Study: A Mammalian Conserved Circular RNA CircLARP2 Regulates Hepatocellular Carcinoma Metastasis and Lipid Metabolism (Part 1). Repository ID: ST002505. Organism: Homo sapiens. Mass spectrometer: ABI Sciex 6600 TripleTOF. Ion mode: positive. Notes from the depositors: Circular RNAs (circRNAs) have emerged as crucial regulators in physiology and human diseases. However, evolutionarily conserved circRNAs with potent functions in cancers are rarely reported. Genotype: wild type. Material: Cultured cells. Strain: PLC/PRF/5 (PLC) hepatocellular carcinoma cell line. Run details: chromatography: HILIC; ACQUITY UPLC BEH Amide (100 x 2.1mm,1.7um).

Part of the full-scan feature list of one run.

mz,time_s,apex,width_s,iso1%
218.465,271,2.8e3,4,-
85.028,272,1.4e4,5,-
232.168,272,1.4e4,22,-
286.106,272,8.9e3,7,-
140.002,272,3.5e3,3,-
499.159,272,2.5e3,3,-
219.437,272,2.2e3,6,-
144.065,273,1.1e4,9,-
354.200,273,4.7e3,3,-
237.179,273,3.2e3,10,-
397.077,274,1.1e4,11,26
319.097,274,4.1e3,7,-
72.080,274,3.8e3,12,-
262.090,274,3.5e3,9,-
321.076,274,3.1e3,6,-
281.008,274,2.6e3,8,-
495.048,274,2.2e3,3,-
568.287,275,1.5e4,4,31
102.054,275,8.7e3,8,-
87.026,275,5.7e3,8,-
279.068,275,4.0e3,7,-
382.020,275,3.7e3,4,-
309.137,275,2.7e3,5,-
225.969,275,1.2e4,7,-
344.064,275,4.9e3,5,-
61.010,275,2.5e3,8,-
227.967,275,2.5e3,9,-
337.053,276,1.0e4,8,17
209.996,276,6.4e3,9,-
229.153,276,5.9e3,5,-
248.024,276,3.2e3,10,-
232.047,276,2.6e3,8,27
148.041,277,4.8e3,9,-
188.005,277,3.8e3,10,-
359.036,277,3.1e3,6,22
417.213,277,2.4e3,4,-
254.158,277,1.2e4,6,16
246.133,277,7.6e3,5,15
520.505,277,3.5e3,4,38
375.009,277,2.6e3,5,-
221.090,277,2.6e3,10,-
102.090,278,1.0e4,12,9
94.065,278,5.7e3,9,11
194.021,278,3.6e3,9,-
121.104,279,2.5e3,12,-
271.067,279,2.4e3,8,-
349.073,279,5.2e3,6,16
371.052,279,2.7e3,5,22
144.101,281,8.2e3,6,-
161.127,281,6.3e3,7,-
184.057,282,1.7e4,5,8
361.090,282,1.4e4,5,19
206.039,282,1.3e4,6,8
175.118,282,7.4e3,12,9
263.145,282,3.4e3,12,-
566.119,282,3.1e3,4,35
478.996,282,2.7e3,5,-
588.110,282,2.7e3,4,-
312.094,282,2.5e3,7,-
212.115,282,2.2e3,6,-
282.118,283,1.8e4,4,18
200.028,283,9.2e3,6,11
166.047,283,8.9e3,5,12
405.063,283,7.3e3,6,16
383.071,283,6.6e3,6,19
399.046,283,4.6e3,7,-
389.090,283,3.6e3,4,-
582.093,283,2.8e3,4,-
98.975,284,5.8e3,14,-
307.031,284,3.8e3,6,-
604.085,284,3.5e3,5,24
454.168,284,3.4e3,3,-
198.085,284,2.4e3,3,-
355.151,284,2.2e3,11,-
421.035,284,1.3e4,5,8
494.968,284,3.0e3,5,-
492.124,284,2.4e3,3,-
298.000,284,2.4e3,4,-
243.916,285,5.2e3,4,-
319.988,285,3.9e3,3,-
275.943,285,3.9e3,3,-
160.900,285,2.2e3,3,-
208.013,286,1.1e4,4,-
730.940,286,1.1e4,2,-
522.969,286,9.3e3,3,-
417.964,286,9.3e3,3,-
305.988,286,6.9e3,4,-
632.963,286,5.6e3,2,-
613.918,286,4.8e3,3,-
711.892,286,4.5e3,3,-
473.875,286,4.1e3,3,-
515.941,286,3.4e3,2,-
94.929,286,3.4e3,5,-
278.950,286,3.0e3,6,-
531.917,287,1.8e4,4,13
421.920,287,1.7e4,4,12
323.947,287,1.7e4,4,-
178.872,287,1.1e4,7,-
192.905,287,1.0e4,6,-
392.904,287,9.6e3,5,-
